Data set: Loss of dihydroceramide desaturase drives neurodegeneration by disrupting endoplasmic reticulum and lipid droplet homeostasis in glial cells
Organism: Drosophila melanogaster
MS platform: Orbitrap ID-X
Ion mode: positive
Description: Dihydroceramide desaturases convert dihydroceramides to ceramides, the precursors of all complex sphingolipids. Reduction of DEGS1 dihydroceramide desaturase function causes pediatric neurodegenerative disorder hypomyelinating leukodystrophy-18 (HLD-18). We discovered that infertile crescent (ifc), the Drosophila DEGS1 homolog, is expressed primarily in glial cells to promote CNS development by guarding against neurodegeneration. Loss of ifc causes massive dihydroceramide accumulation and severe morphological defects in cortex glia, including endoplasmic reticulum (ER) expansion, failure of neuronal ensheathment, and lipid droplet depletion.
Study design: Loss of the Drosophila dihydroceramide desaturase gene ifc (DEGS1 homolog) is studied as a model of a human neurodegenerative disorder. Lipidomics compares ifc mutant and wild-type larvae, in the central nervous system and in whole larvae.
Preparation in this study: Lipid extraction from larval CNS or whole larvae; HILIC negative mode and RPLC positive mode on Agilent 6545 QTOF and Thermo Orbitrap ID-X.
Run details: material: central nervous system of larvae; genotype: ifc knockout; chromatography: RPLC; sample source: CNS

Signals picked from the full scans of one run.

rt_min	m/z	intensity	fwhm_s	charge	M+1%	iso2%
23.78	907.772	4.4e4	4	1	63	-
23.82	1465.415	1.7e5	5	1	135	-
23.97	1498.408	3.3e5	5	-	-	-
24.05	852.801	8.7e4	6	1	58	26
24.06	878.816	4.9e4	5	1	65	-
24.07	880.832	7.1e4	6	1	70	18
24.07	904.832	4.4e4	4	1	64	-
24.34	880.832	7.3e4	5	1	59	-
24.34	908.863	6.2e4	5	1	62	21
24.59	908.864	5.4e4	6	1	67	30
24.59	936.895	4.3e4	6	1	64	-
24.61	760.582	6.5e4	2	-	-	-
24.61	732.549	4.6e4	4	-	-	-
24.88	225.209	5.4e4	19	-	-	-
24.93	225.209	6.2e4	2	-	-	-
24.95	225.209	6.3e4	2	-	-	-
25.06	225.209	6.5e4	7	-	-	-
25.10	225.209	6.4e4	2	-	-	-
25.14	890.890	4.7e4	4	1	57	-
25.20	225.209	8.5e4	5	-	-	-
25.23	225.209	7.1e4	2	1	16	-
25.67	225.209	9.0e4	27	-	-	-
25.71	225.209	8.8e4	13	-	-	-
